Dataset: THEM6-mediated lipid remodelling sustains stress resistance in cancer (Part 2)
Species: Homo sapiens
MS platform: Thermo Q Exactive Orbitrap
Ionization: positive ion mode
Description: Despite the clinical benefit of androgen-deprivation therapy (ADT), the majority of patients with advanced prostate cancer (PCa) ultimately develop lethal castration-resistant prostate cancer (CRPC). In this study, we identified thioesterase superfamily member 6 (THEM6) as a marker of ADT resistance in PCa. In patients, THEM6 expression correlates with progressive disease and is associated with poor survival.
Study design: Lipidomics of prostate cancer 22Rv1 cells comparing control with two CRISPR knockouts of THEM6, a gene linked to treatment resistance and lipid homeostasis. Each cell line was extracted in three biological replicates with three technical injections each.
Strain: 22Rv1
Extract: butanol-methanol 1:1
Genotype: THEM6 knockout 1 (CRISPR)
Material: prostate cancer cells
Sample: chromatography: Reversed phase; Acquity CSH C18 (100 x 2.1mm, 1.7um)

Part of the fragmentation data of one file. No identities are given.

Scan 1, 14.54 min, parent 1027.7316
	142.9482;100
	907.7755;52
	499.4653;6
	195.0360;6
	202.1742;5
	79.0024;4
	112.1044;4

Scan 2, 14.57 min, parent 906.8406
	74.0966;100
	606.5460;28
	625.5152;25
	605.5409;18
	607.5450;16
	603.5312;10
	604.5385;8
	542.3842;3
	340.1854;3
	879.4625;3
	357.8803;3
	263.0168;3
	74.0602;2
	325.1465;2
	213.1998;2
	115.9750;2

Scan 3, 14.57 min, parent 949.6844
	88.1122;100
	142.9483;72
	89.1157;25
	829.7203;9
	806.6185;7
	214.9327;6

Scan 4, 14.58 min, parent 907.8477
	625.5172;100
	603.5343;54
	74.0966;37
	265.2529;3
	604.5354;3
	109.1015;3
	95.0856;3
	607.5451;3
	626.5242;3
	281.8538;3
	75.1002;2

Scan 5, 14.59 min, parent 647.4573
	647.4597;100
	444.5204;4
	441.2910;4
	579.2065;4
	611.8352;3
	147.8971;3
	432.8101;3
	541.1939;3
	52.9461;2

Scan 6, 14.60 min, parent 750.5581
	88.1122;100
	415.4254;3
	358.8902;3
	295.1142;2
	199.1182;2
	195.0995;2

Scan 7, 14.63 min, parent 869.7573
	869.7569;100
	587.4998;6
	599.5021;3
	613.5145;3
	591.5470;3
	523.4041;2
	798.0059;2
	341.9777;2
	215.0928;2
	316.9171;2
	118.8426;2

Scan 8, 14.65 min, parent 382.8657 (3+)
	284.8888;100
	164.9300;61
	266.8783;42
	262.9069;18
	142.9480;9
	244.8961;5
	364.8551;4
	346.8445;3
	382.8652;2

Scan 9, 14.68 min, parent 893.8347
	593.5395;100
	283.8322;56
	102.1280;54
	546.7873;48
	69.8792;42

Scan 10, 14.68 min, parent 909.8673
	88.1122;100
	607.2704;7
	356.3964;7

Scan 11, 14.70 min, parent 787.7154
	787.7135;100
	184.0721;3
	286.0341;3
	68.8792;2
	57.0336;2

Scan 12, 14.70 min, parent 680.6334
	680.6340;100
	312.2887;48
	369.3513;4
	147.1177;3
	586.0160;3

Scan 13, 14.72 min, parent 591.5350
	591.5378;100
	587.5696;20
	83.0857;15
	134.1298;15
	335.3972;15
	81.0701;14
	179.0775;14
	139.1778;13
	221.0592;13

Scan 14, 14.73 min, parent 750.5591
	88.1122;100
	225.9667;3
	341.3656;2
	504.6953;2
	483.2801;2
	296.0575;2

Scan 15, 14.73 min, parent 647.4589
	647.4591;100
	567.7704;5
	130.9865;4
	540.9312;4
	328.0125;4
	195.8489;4
	229.9773;4

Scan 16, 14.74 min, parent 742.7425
	528.7783;100
	546.7897;74
	510.7684;63
	426.8286;22
	59.0496;8
	486.6551;6
	371.3557;6
	404.0562;6
	553.3698;6
	119.9662;6
	229.9371;6
	93.9756;5

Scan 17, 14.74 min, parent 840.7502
	840.7501;100
	567.5287;55
	566.5205;42
	552.5082;28
	553.5074;9
	299.0658;9
	535.8004;9
	539.4921;9
	85.1075;7
	118.8657;7

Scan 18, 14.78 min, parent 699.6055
	699.6028;100
	331.2613;44
	218.0870;26
	492.0324;26
	652.4818;26
	70.0486;26
	64.9653;23

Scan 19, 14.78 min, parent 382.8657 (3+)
	284.8889;100
	164.9301;68
	266.8783;45
	262.9069;19
	142.9479;7
	244.8966;6
	364.8546;5
	346.8442;5
	382.8645;3

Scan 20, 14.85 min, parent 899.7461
	899.7559;100
	506.3968;81
	152.8899;76
	192.9057;70

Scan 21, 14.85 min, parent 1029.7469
	142.9481;100
	909.7913;47
	292.1223;4
	947.8348;4
	136.0486;4
	600.7231;4
	200.0376;3
	197.2079;3

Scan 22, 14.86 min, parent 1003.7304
	142.9482;100
	883.7721;39
	88.1124;4
	124.9372;3

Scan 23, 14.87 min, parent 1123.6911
	164.9302;100
	262.9069;83
	244.8964;28
	883.7676;23
	142.9476;6
	338.8026;4
	504.5855;4
	310.3081;4
	374.2629;4
	159.0456;3

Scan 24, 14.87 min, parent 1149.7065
	164.9302;100
	262.9070;75
	909.7865;38
	244.8961;32
	978.4656;7
	242.9498;6
	138.9498;5
	83.1084;5

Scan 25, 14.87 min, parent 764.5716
	102.1279;100
	488.1360;8
	104.9488;6
	79.9542;6

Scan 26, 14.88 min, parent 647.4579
	647.4596;100
	441.2967;5
	121.0333;4
	559.7839;4

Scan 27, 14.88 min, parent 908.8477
	608.5620;100
	74.0966;100
	607.5527;67
	627.5296;53
	605.5428;48
	606.5490;44
	609.5608;22
	579.5189;18
	463.7086;14
	603.5229;14
	646.6689;12
	311.3412;11
	88.9455;11

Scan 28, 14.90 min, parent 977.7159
	142.9483;100
	88.1123;60
	857.7474;35
	525.6716;8
	121.0830;7
	254.8699;7
	251.9395;7
	266.3041;6
	270.2716;6
	226.0384;6
	89.1157;6

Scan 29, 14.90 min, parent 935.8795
	74.0965;100
	653.5535;27
	625.5170;10
	119.8339;8
	417.0661;7
	135.9698;6
	332.8414;6
	108.0303;6
	73.0364;6
	83.8953;5

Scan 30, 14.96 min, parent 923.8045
	923.8024;100
	88.1121;26
	460.3556;5
	906.0507;5
	552.9983;5
	239.2706;5
	709.5368;5
	312.8994;5
	383.8706;5
	522.9934;4
	154.0703;4
	88.9201;4

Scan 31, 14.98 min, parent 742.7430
	528.7787;100
	546.7900;56
	510.7667;39
	426.8259;9
	492.7537;8
	408.8188;7
	434.2775;7
	496.8570;6
	521.1716;6
	288.9023;6
	210.2289;6

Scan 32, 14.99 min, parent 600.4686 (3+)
	404.8478;100
	415.2544;41
	386.8361;25
	133.0861;17
	600.4695;12
	177.1122;10
	284.8884;4
	382.8639;3
	164.9297;2
	272.0349;2

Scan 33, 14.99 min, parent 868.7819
	868.7811;100
	566.5236;10
	595.5612;9
	594.5526;8
	581.5434;4
	580.5402;4
	567.5261;3
	719.5752;2
	222.8912;2
	216.1114;2
	148.1601;2
	406.7812;2
	75.9072;2
	71.0856;1

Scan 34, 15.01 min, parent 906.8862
	88.1122;100

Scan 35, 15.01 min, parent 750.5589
	88.1121;100
	197.8345;2
	474.5764;2
	197.8093;2

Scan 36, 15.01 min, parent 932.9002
	88.1122;100
	604.0314;6
	289.4172;5
	135.2899;5
	64.8472;4
	64.8430;4
	214.5163;4
	71.2611;3

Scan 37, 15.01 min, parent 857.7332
	570.9227;100
	542.5471;95
	666.4480;91
	413.3419;82
	181.1193;76
	272.9205;74
	73.0247;73
	138.8196;69

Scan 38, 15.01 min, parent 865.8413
	579.5308;100
	593.5544;64
	497.3975;51
	160.9929;51
	213.9114;51
	114.8613;43
	174.9824;43

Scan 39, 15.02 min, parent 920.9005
	102.1278;100
	621.5721;4
	620.5744;4
	88.1121;4
	619.5576;4
	85.1011;3
	598.6916;3
	542.2704;3
	898.5181;3
	660.7266;3
	473.3490;3

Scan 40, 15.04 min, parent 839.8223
	538.5270;100
	133.9400;87
	627.3105;86
	85.1012;84
	304.8836;83
	260.8462;78
	68.0320;67
	73.0844;60

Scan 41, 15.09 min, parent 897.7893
	897.7991;100
	610.9089;11
	191.1904;10
	113.0887;9

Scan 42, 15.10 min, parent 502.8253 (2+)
	386.8369;100
	404.8474;76
	284.8889;57
	164.9298;25
	368.8265;22
	266.8779;16
	88.1122;13
	306.8695;11
	288.8612;4

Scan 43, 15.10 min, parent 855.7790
	855.7780;100
	423.4469;7
	445.0218;6
	83.1112;6
	388.6516;6
	789.4822;6
	242.9043;6

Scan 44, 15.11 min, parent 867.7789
	867.7700;100
	432.8328;15
	212.8447;15
	691.8003;14
	647.1425;13
	777.5549;13
	128.8246;11
	166.9675;11
	122.1243;11
	63.9727;10
	71.8904;10

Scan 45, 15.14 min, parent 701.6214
	143.0166;100
	572.8348;90
	456.0798;86
	139.9908;83
	124.8920;79
	647.9354;78
	255.0318;75
	59.0495;73
	211.7682;68
	69.9894;62
	62.9505;57

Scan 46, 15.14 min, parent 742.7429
	528.7776;100
	546.7885;70
	510.7668;46
	733.4394;8
	59.0494;8
	109.1374;7
	444.6545;7
	55.0766;5

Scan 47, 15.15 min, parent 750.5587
	88.1122;100
	568.6987;3
	653.4455;2
	720.2831;2
	731.5961;2
	423.0490;2

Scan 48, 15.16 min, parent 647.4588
	647.4584;100
	206.9487;3
	55.8952;3
	67.0929;3

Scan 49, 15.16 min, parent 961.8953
	661.5996;100
	849.4633;83
	647.9631;79
	680.8241;76
	572.2173;72
	255.1824;65
	96.0632;58
	142.8336;58
	135.0200;56

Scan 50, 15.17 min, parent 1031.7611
	142.9483;100
	911.8022;44
	332.7290;6
	551.9273;6
	199.0974;6
	87.9154;6
	231.2512;6
	896.0184;6

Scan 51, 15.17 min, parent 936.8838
	74.0965;100
	353.9053;31
	110.9281;25
	172.1610;25
	144.1307;24
	205.7734;22
	87.9960;20

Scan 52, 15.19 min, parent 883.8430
	581.5425;100
	582.5450;95
	609.5718;65
	580.5351;54
	610.5762;28
	861.3930;18
	605.2448;16
	741.2069;14
	183.9023;14

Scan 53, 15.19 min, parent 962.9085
	74.0967;100
	933.8489;11
	339.9717;11
	564.2171;10
	147.8515;8
	393.7145;8
	66.9547;7

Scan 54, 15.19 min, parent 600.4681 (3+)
	404.8477;100
	415.2529;46
	133.0858;31
	386.8382;27
	177.1117;16
	284.8895;11
	600.4711;5
	368.8278;4
	221.1378;4
	266.8800;3
	371.2280;3
	164.9302;3
	651.8347;3
	463.6853;3
	327.2028;2
	261.0190;2
	317.7097;2

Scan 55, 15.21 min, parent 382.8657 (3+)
	284.8888;100
	164.9300;66
	266.8781;43
	262.9067;17
	142.9483;9
	244.8957;6
	364.8553;4
	346.8448;4
	382.8645;3

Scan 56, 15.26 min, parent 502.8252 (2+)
	386.8372;100
	404.8478;82
	284.8888;57
	164.9299;24
	368.8260;21
	266.8784;21
	88.1121;20
	306.8717;11
	382.8657;5
	288.8591;4

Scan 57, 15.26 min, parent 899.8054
	899.8014;100
	818.4244;7
	504.5167;7
	71.0325;5
	69.9058;4

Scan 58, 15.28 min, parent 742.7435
	528.7785;100
	546.7869;65
	510.7660;37
	448.8118;7
	672.2413;6
	685.9967;6
	147.8685;5
	213.0841;5
	67.0925;5
	57.0337;4

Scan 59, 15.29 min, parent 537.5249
	71.0858;100
	57.0702;72
	85.1012;61
	537.5211;60
	57.0340;46

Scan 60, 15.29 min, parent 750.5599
	88.1122;100
	655.2722;2
	526.1232;2
	109.0349;2
	340.4166;2

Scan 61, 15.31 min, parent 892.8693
	802.2732;100
	429.2947;88
	617.8939;87
	650.9196;86
	215.8448;84
	794.5839;81
	194.1054;81
	283.3262;80
	127.8363;76

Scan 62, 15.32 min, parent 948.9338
	102.1279;100
	189.0369;4
	320.0775;4
	128.0714;4
	85.1010;4

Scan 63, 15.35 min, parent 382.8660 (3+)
	284.8888;100
	164.9300;63
	266.8783;42
	262.9067;18
	142.9481;8
	244.8962;6
	364.8552;5
	382.8642;3
	346.8443;3
